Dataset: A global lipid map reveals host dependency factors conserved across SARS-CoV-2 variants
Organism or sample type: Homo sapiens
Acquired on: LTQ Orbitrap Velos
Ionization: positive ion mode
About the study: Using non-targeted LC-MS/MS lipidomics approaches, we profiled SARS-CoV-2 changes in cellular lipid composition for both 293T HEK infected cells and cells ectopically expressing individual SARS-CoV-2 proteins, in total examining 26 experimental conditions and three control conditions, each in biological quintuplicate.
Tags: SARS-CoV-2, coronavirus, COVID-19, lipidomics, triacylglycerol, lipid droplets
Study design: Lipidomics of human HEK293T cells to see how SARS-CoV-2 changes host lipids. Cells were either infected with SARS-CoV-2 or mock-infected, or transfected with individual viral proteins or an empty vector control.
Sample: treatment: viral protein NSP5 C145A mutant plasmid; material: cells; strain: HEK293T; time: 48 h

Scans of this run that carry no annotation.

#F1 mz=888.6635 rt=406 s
#mass/charge,Height
215.0537,37
233.0538,17
273.1440,25
291.1393,12
331.2955,12
349.2488,6
389.3010,9
407.3190,13
447.2973,7
483.4053,7
581.3281,7
869.8444,15
870.9402,61
871.6522,100

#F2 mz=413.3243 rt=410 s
#mass/charge,Height
259.1373,6
308.2845,6
313.2480,6
315.2044,5
317.2728,6
355.3603,15
357.3249,6
367.2554,9
371.3502,11
377.3370,11
385.3321,9
394.3287,6
395.2703,100
396.1434,8

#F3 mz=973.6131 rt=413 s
#mass/charge,Height
350.3859,41
367.3695,29
476.4288,46
586.5515,31
685.9516,62
867.5689,28
882.7527,48
896.6493,40
913.4113,45
914.6804,100
915.9520,45
920.4467,32
934.1581,32
955.7363,78

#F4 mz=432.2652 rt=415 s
#mass/charge,Height
298.3477,42
320.9101,6
344.3624,9
348.2620,5
361.4098,5
371.3594,5
379.3833,4
385.3468,5
386.4026,7
396.3715,7
400.3867,7
413.3719,100
414.3175,88
415.3594,38

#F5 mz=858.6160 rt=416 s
#mass/charge,Height
215.0864,100
233.1384,28
272.9724,57
291.1946,29
319.2642,12
331.0676,22
367.0617,14
453.3596,12
548.3888,17
733.4792,34
782.6384,11
817.3344,16
840.8330,38
841.5591,12

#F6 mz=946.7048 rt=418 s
#mass/charge,Height
215.1070,21
233.1215,11
273.0606,9
291.1533,7
330.9824,9
367.2689,5
425.3548,4
465.3310,7
541.3942,5
581.3360,5
639.5593,5
927.6323,10
928.6266,20
929.6298,100

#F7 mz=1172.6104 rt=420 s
#mass/charge,Height
419.2386,22
493.2874,55
569.4061,12
609.3313,11
703.3998,32
777.4282,100
853.6311,11
987.6989,47
1021.5388,14
1060.4827,14
1061.6494,86
1126.6570,6
1154.9275,8
1155.6692,6

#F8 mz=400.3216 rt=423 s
#mass/charge,Height
245.2778,3
255.2297,12
257.2552,45
273.2392,41
275.2592,21
301.2545,54
318.3022,96
372.3799,100
382.3583,24

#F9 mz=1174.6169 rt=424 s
#mass/charge,Height
108.1356,36
109.9000,36
184.2090,32
235.0451,36
252.2036,40
324.0206,34
471.4321,35
493.9667,37
553.0164,51
597.2738,100
727.0737,37
996.8508,40
1019.9498,39

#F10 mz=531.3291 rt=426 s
#mass/charge,Height
291.3438,5
359.2430,20
389.3788,13
390.3967,7
471.3957,10
472.6742,17
473.3818,100
485.3726,57
486.3918,17
495.4673,5
503.1079,4
512.3941,16
513.4208,27
514.4058,5

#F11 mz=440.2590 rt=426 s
#mass/charge,Height
105.0700,100
106.0733,9
116.9726,4
133.0861,3
142.9386,11
167.9935,3
209.1331,4
241.1228,4
312.1333,3
327.1736,4
334.1295,8
358.1381,7
422.3052,3
440.2644,8

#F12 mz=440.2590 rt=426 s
#mass/charge,Height
241.1412,47
317.1532,60
334.3910,14
335.2017,30
336.1961,32
380.1645,59
382.3502,21
398.2623,22
399.1770,100
405.3249,28
421.3471,38
422.3499,50
423.2465,63
431.7765,31

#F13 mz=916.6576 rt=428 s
#mass/charge,Height
215.0179,100
231.1852,12
233.1330,30
261.0362,9
273.1150,43
291.1757,17
331.1902,25
407.2495,16
511.3144,13
627.4156,8
836.5241,7
894.8442,8
898.5008,9
916.6475,77

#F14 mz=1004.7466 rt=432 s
#mass/charge,Height
215.1276,29
233.0938,33
273.1117,29
291.1067,22
349.2161,21
388.7750,13
389.4015,12
483.3845,16
523.3203,12
581.4262,11
657.4750,12
985.3307,16
986.6710,67
987.6111,100

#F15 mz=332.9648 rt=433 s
#mass/charge,Height
105.0813,6
119.0417,69
133.0569,37
147.1618,23
161.1884,29
167.0204,19
175.1794,25
189.1956,25
191.1785,7
203.2229,18
212.2436,12
217.0883,12
273.2172,100
314.3740,17

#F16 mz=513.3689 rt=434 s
#mass/charge,Height
373.0506,4
374.2685,12
375.3291,100
453.5148,5
455.1702,88
494.4932,5
495.4473,20
496.4277,7

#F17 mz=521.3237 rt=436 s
#mass/charge,Height
383.3510,50
462.5214,11
463.2984,100

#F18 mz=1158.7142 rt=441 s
#mass/charge,Height
439.3477,9
457.3447,14
667.4711,17
685.4665,27
813.6161,9
895.5771,13
913.5848,31
1013.5391,11
1041.6343,17
1105.6678,9
1123.6731,52
1140.8540,55
1141.7443,100
1142.3912,75

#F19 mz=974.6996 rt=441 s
#mass/charge,Height
215.0967,100
217.2049,17
233.1646,31
261.1978,18
273.1336,49
291.1835,23
331.3751,25
349.3605,16
389.3793,19
395.2823,20
453.3978,13
465.4159,11
569.4810,17
892.5461,11

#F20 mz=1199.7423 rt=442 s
#mass/charge,Height
457.3018,27
822.4435,18
842.6870,24
865.4995,20
913.6474,34
1002.6871,19
1037.9474,21
1058.3696,31
1112.8490,18
1139.6415,22
1141.1772,85
1141.8918,100
1180.8149,60
1181.6399,23

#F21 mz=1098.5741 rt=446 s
#mass/charge,Height
419.2680,11
569.3089,8
703.3571,100
853.4791,8
987.4482,97

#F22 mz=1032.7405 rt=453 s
#mass/charge,Height
215.0834,83
231.1168,43
233.0426,80
273.0552,70
291.1449,64
331.2560,74
349.3505,62
377.2316,34
389.3228,47
898.5183,41
960.5757,38
1006.0812,48
1014.3151,100
1014.9968,36

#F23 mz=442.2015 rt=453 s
#mass/charge,Height
271.2018,7
299.2325,9
315.1498,11
316.2552,8
355.1125,100
382.3491,6
384.3732,7
396.3843,4
397.4265,5
400.3874,7
414.4363,4
423.3339,26
424.3298,25
425.2945,11

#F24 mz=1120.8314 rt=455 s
#mass/charge,Height
233.1006,20
273.1808,17
291.0843,58
331.2631,18
349.0690,19
389.2610,16
465.2405,46
541.4312,25
581.4241,24
755.5110,17
1045.2795,18
1101.5989,30
1102.5095,43
1103.6212,100

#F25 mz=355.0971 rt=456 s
#mass/charge,Height
100.0758,11
156.1386,100

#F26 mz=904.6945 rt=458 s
#mass/charge,Height
173.0976,6
231.1164,49
233.1168,12
289.1778,20
291.2292,11
347.3408,12
349.3640,9
367.2918,7
405.1292,8
407.2964,10
425.4128,8
885.6438,10
887.1011,94
887.7531,100

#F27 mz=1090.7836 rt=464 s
#mass/charge,Height
233.1953,86
273.1966,72
291.1620,87
318.9931,55
331.2113,100
349.2590,70
627.4770,79
653.2906,47
867.1049,57
1009.8908,56
1027.6788,64
1046.5392,58
1054.7694,59
1072.8999,68

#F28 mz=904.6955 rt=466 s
#mass/charge,Height
173.0427,12
231.0388,63
233.1693,18
289.2612,22
291.2476,17
347.3417,11
349.1694,15
405.3606,9
483.3918,10
523.3884,9
885.4317,19
886.2528,13
887.1418,100
887.7875,93

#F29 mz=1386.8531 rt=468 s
#mass/charge,Height
457.2989,18
667.3341,11
685.5410,20
895.4768,22
913.6735,24
1123.8088,14
1141.7521,18
1241.6614,13
1269.8398,13
1333.8733,14
1350.5455,10
1351.8862,51
1368.0420,10
1369.7126,100

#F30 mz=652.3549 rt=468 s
#mass/charge,Height
225.1400,5
268.1823,4
350.2267,5
423.2114,70
449.2642,4
466.2383,46
526.6303,10
527.3284,100
548.3187,62
570.2634,53

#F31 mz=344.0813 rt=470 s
#mass/charge,Height
116.1531,5
134.0995,12
168.0102,100
269.2886,3
280.1822,11
326.3812,59

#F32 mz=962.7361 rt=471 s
#mass/charge,Height
231.0979,33
233.1641,12
289.1068,21
291.2521,11
347.2232,11
349.3415,11
405.3301,10
407.2116,7
465.3943,6
483.3394,5
599.3749,6
943.4739,10
944.3170,12
945.4849,100

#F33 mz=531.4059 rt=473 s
#mass/charge,Height
104.1071,42
105.1104,11
184.0737,100
185.0773,24
186.0779,5
512.3930,8
531.4000,6

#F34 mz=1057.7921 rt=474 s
#mass/charge,Height
104.1071,58
184.0736,80
511.3897,15
529.4002,100

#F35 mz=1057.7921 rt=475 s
#mass/charge,Height
511.4571,15
528.6788,7
529.6796,100
543.4610,6
632.5286,22

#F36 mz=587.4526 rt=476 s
#mass/charge,Height
251.2421,5
300.0893,5
372.8040,6
406.3171,11
420.3508,9
437.2408,6
485.3568,6
486.4215,5
500.3795,9
511.5335,4
529.3298,100
541.3963,5
569.5057,29
570.5034,9

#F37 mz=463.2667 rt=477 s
#mass/charge,Height
105.0205,17
177.0532,10
255.1068,27
273.2275,11
302.1706,12
333.1772,76
351.1990,100
359.2406,37
385.1952,13
401.3682,21
405.2867,9
444.3602,16
445.3738,36
446.3845,8

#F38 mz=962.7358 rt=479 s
#mass/charge,Height
231.1682,40
233.1258,17
247.1714,7
289.2819,21
291.3390,8
347.2503,16
349.0800,12
367.4391,9
407.2507,11
465.2601,20
483.3908,9
943.4688,22
944.5001,52
945.6984,100

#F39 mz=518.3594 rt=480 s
#mass/charge,Height
295.1572,12
431.3212,12
432.3942,11
457.3286,10
458.3900,10
459.3735,38
460.4433,63
481.4781,10
482.4881,14
483.4573,13
486.4667,12
499.4265,78
500.4863,100
501.4711,20

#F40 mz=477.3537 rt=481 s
#mass/charge,Height
225.0806,14
277.3146,12
317.1798,32
325.3646,8
365.2645,25
407.3821,7
416.3413,11
417.3531,10
419.3701,26
434.3717,9
441.4312,17
458.6976,16
459.3697,100
460.3325,8

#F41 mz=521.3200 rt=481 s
#mass/charge,Height
102.1277,6
264.2685,4
463.2666,100
503.3363,6

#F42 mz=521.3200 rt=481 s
#mass/charge,Height
264.2974,5
354.3266,5
417.2313,4
434.4206,4
463.2480,100
477.6812,4
485.3192,4
493.4120,3
502.4202,20
503.3692,33
504.3382,7

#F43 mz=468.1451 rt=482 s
#mass/charge,Height
105.0195,3
301.2743,4
327.3573,3
364.1322,100
390.1348,5
449.4214,20
450.3368,22
451.3101,15

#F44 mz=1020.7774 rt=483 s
#mass/charge,Height
231.0928,40
233.1181,17
289.2650,21
291.1476,16
347.2422,16
349.2679,12
405.4128,12
425.3347,13
639.3467,7
657.5316,7
959.5104,7
1001.8055,15
1002.8016,40
1003.7091,100

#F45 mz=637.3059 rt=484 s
#mass/charge,Height
525.2590,12
581.1846,79
581.8646,100

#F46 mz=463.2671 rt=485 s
#mass/charge,Height
105.0705,20
177.0050,9
195.0770,13
224.1869,7
255.0381,34
273.1894,11
333.1587,69
351.2009,100
359.2191,37
385.2977,8
401.2450,36
444.3748,14
445.2941,27
446.1812,14

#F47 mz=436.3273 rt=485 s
#mass/charge,Height
197.1273,5
199.0941,8
227.1029,14
229.1339,4
241.2135,9
243.1089,42
259.1620,3
271.1726,26
285.1668,13
287.2697,4
367.2697,4
378.3483,19
385.1899,100
418.2888,8

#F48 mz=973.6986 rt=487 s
#mass/charge,Height
346.4013,15
469.4438,18
486.2869,4
487.3380,100

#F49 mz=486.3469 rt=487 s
#mass/charge,Height
155.0105,3
246.1856,3
271.2903,3
314.3326,6
345.3272,100

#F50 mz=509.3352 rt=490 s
#mass/charge,Height
447.5092,5
448.3939,87
465.4734,6
466.4082,100
490.5259,3
491.4198,16

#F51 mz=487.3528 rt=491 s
#mass/charge,Height
321.2693,4
347.4150,34
427.4092,4
470.4406,100

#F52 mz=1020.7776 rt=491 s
#mass/charge,Height
231.1451,55
233.0642,20
289.1882,28
291.2409,17
347.1776,26
349.3902,14
405.3124,18
407.3478,25
425.3601,13
483.4001,12
581.5721,12
1001.5774,18
1002.5856,43
1003.6517,100

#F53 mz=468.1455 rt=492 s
#mass/charge,Height
170.0201,4
286.1292,3
341.1483,4
347.4088,3
364.0774,100
370.2798,3
390.1277,5
410.3697,4
425.3250,3
436.2510,3
449.3705,22
450.3290,26
451.3817,16

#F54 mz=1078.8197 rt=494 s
#mass/charge,Height
231.1432,54
233.1324,27
289.1218,58
291.2524,32
347.2858,30
349.1343,23
405.1966,27
407.3224,21
425.3441,20
465.2770,20
541.4113,20
1059.8612,21
1060.8328,79
1061.7283,100

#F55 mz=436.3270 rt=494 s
#mass/charge,Height
169.0862,9
183.1488,12
199.1233,37
213.1241,43
215.1241,15
229.1313,19
243.1270,65
257.1564,75
259.1216,10
273.1653,13
378.3943,9
385.2438,100
417.3466,10
418.2957,15

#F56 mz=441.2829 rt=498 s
#mass/charge,Height
170.0505,30
239.1345,16
253.1828,28
254.1519,100
255.1563,36
282.1501,21
283.1784,63
299.1547,42
315.1848,26
316.2579,9
327.1960,12
367.3002,12
395.3348,99
423.3516,10

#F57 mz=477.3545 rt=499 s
#mass/charge,Height
225.2516,5
279.1741,10
365.4033,6
389.3506,7
395.2516,9
417.2684,8
419.3498,29
431.3806,11
433.3801,6
441.3311,9
449.3974,8
458.3556,18
459.3017,100
460.2811,21

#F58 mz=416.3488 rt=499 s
#mass/charge,Height
100.1127,22
116.0531,54
172.1161,63
183.1803,22
223.0786,22
225.8136,24
249.1467,21
276.1970,42
297.3014,36
331.8820,23
374.2502,45
388.2648,100
398.2500,23
398.3112,40

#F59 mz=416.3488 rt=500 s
#mass/charge,Height
229.2894,25
257.1142,17
258.1741,10
285.3334,9
334.2210,11
345.3867,10
358.3802,20
370.3780,13
374.3374,13
381.3327,11
388.3413,16
397.3848,32
398.3049,100
399.4001,17

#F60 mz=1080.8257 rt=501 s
#mass/charge,Height
231.1352,13
233.1277,10
234.2174,11
289.1754,30
462.8665,11
465.3147,19
523.2704,19
881.6440,12
1005.7538,12
1022.6412,13
1061.6216,15
1062.4536,26
1063.6553,100
1070.5471,13

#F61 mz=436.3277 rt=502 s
#mass/charge,Height
125.1017,5
169.1352,17
171.2089,5
185.1661,10
199.1413,61
215.1559,28
232.2101,3
243.1403,100
259.1799,16
384.0875,4
385.2925,82

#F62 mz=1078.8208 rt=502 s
#mass/charge,Height
231.1937,37
289.0956,57
291.2785,18
347.2172,50
349.1122,31
405.4971,22
407.4064,27
425.3828,26
483.4902,20
523.3660,19
541.4391,25
581.2531,14
1060.3523,21
1061.5127,100

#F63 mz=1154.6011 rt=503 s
#mass/charge,Height
458.3051,4
569.3683,5
685.3752,7
853.6882,7
858.5430,5
893.4688,6
936.7592,3
1003.5928,4
1025.5614,3
1127.6288,42
1128.2554,61
1128.8645,9
1136.1060,6
1137.5258,100

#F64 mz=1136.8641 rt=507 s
#mass/charge,Height
289.1712,75
291.2076,91
347.1571,82
349.1899,42
407.2039,79
425.4653,26
463.4852,30
483.4653,29
523.2344,45
541.5974,29
639.2684,24
1118.1945,69
1119.0665,95
1119.7795,100

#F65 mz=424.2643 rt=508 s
#mass/charge,Height
131.1159,8
209.1801,4
301.3083,100
301.9409,34
329.2349,23

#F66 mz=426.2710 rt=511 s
#mass/charge,Height
105.0248,16
106.0620,9
225.1493,16
226.1548,37
227.2042,20
301.2312,16
302.1804,85
303.2062,100
330.2638,8
331.2278,9
408.3384,5

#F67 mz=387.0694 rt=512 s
#mass/charge,Height
100.0757,10
156.1384,100
387.0670,6

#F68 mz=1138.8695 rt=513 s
#mass/charge,Height
289.0706,43
347.0742,18
407.3743,17
465.2080,21
523.4012,16
581.6291,25
697.1185,18
713.9604,21
810.4217,16
964.6986,19
1080.7146,21
1119.7783,51
1120.7435,100
1121.9901,84

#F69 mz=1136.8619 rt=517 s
#mass/charge,Height
289.3472,100
291.2853,74
347.2090,75
349.3105,47
407.3477,51
425.4128,42
465.1948,45
523.5109,62
599.4523,32
639.3950,40
697.3464,29
1069.5717,27
1119.2925,91
1119.9648,68

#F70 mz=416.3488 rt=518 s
#mass/charge,Height
229.2339,21
249.1061,10
257.1290,18
358.3446,15
359.3892,10
362.4141,42
370.3731,13
371.4268,12
374.2592,11
380.4147,38
388.4552,11
397.3451,25
398.3390,100
399.3422,20

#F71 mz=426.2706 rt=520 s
#mass/charge,Height
105.0714,13
106.1298,8
225.1150,14
226.1597,35
227.1969,18
301.2589,15
302.1989,82
303.1852,100
330.3452,7
331.2504,9
408.4448,3

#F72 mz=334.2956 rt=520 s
#mass/charge,Height
97.1013,17
160.0772,18
166.9867,19
178.1257,16
188.1071,35
217.7924,16
228.1396,48
302.1922,100
306.2244,38
316.2077,53
316.2730,31
316.3076,23
319.1956,17
328.8117,16

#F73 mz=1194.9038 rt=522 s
#mass/charge,Height
289.1146,100
291.2424,69
347.2820,85
349.1678,57
405.0918,62
407.2805,33
425.2953,33
463.2910,31
465.1853,42
483.4303,37
521.3033,29
831.6255,40
1177.0746,60
1177.9086,30

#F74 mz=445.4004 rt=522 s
#mass/charge,Height
278.2995,11
283.3206,6
308.3852,7
357.3813,7
385.3214,9
399.4715,5
403.3465,9
409.4066,10
413.3190,6
417.3022,11
426.3467,10
427.3600,100
428.3757,11
429.2010,11

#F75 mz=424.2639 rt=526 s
#mass/charge,Height
105.0690,11
225.1598,34
301.2094,100
329.2708,7

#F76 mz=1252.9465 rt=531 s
#mass/charge,Height
288.9600,4
291.1789,3
347.2302,5
349.1750,4
407.0993,2
523.2472,3
1152.2212,3
1200.0428,3
1216.2267,2
1227.3040,2
1234.3473,2
1234.9503,3
1235.6783,3
1252.9573,100

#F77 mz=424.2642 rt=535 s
#mass/charge,Height
105.0830,11
225.1483,35
301.2089,100
329.2513,8

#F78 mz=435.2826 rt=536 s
#mass/charge,Height
237.1864,4
248.2252,5
249.2254,3
278.3174,5
375.3922,4
377.2422,100
389.4178,3
416.3574,13
417.3889,22

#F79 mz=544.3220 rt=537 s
#mass/charge,Height
391.1887,88
403.1300,7
459.2366,6
485.3483,8
486.3685,33
498.4549,7
499.4899,5
500.3658,5
502.3625,6
509.3803,9
511.4834,5
525.4396,35
526.3536,100
527.4627,11

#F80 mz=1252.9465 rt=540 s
#mass/charge,Height
289.1027,74
291.1690,92
346.4170,55
349.2755,100
405.2263,63
465.3697,80
483.3950,46
657.5158,49
715.6646,64
811.6646,47
1106.7456,46
1170.8353,93
1192.9822,60
1235.9902,52

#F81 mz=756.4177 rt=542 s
#mass/charge,Height
423.2496,3
527.3208,28
570.3491,17
631.3506,20
651.9429,8
652.6140,100
674.3647,12

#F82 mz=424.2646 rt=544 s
#mass/charge,Height
105.1258,11
225.1278,34
301.1625,100
329.1960,8

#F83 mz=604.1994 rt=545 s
#mass/charge,Height
327.1498,5
405.2114,36
500.3593,100
526.1036,14

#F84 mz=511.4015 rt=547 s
#mass/charge,Height
244.8931,5
316.2262,5
344.3316,8
364.2879,85
365.3657,6
424.4965,7
433.2847,5
451.3500,6
453.5151,26
465.5202,5
468.3705,7
492.4849,23
493.4368,100
494.5536,9

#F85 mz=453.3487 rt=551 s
#mass/charge,Height
170.0067,5
171.0969,26
173.1392,12
255.1906,16
256.2177,26
353.2602,9
371.2756,6
383.2968,4
395.3284,19
407.3650,7
417.3998,6
434.3360,11
435.3784,68
436.4061,100

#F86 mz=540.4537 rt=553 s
#mass/charge,Height
94.0412,28
97.1015,28
105.0705,100
105.8939,30
113.1471,27
133.0865,52
167.9943,35
207.9476,31
310.7848,33
314.1542,30
324.1452,38
344.3868,33
381.4370,32
497.7636,36

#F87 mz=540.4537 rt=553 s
#mass/charge,Height
327.2305,12
364.3514,7
373.2426,9
436.3328,6
453.4718,18
480.4134,6
482.4987,31
494.4566,7
496.4396,8
504.5404,9
508.4888,7
521.4669,11
522.4801,100
523.5044,73

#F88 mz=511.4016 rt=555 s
#mass/charge,Height
312.3356,5
325.4004,5
365.3564,5
424.4243,10
451.4607,7
452.4872,5
453.3588,27
459.5265,5
465.5251,6
467.4453,5
475.5473,5
492.5310,21
493.4182,100
494.4425,23

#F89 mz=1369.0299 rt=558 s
#mass/charge,Height
407.1861,26
460.4224,5
656.5980,8
831.8856,12
1025.7920,7
1118.4055,6
1200.9330,13
1263.8733,5
1279.9459,8
1307.0724,6
1315.9618,5
1316.8566,8
1341.1649,9
1369.0271,100

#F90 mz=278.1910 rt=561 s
#mass/charge,Height
111.1249,7
153.1485,14
178.1825,6
181.1900,7
182.1814,15
196.2230,100
207.2443,33
208.1108,70
210.2228,42
222.1245,51
236.0966,96
250.2263,22
259.1800,21
260.2661,13

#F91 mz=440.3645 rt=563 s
#mass/charge,Height
301.2337,33
311.1653,31
341.3091,66
380.4427,43
382.4150,64
394.2733,34
398.4497,70
405.3817,41
406.4594,32
411.7038,64
412.3962,42
421.5143,87
422.4341,100
423.4344,62
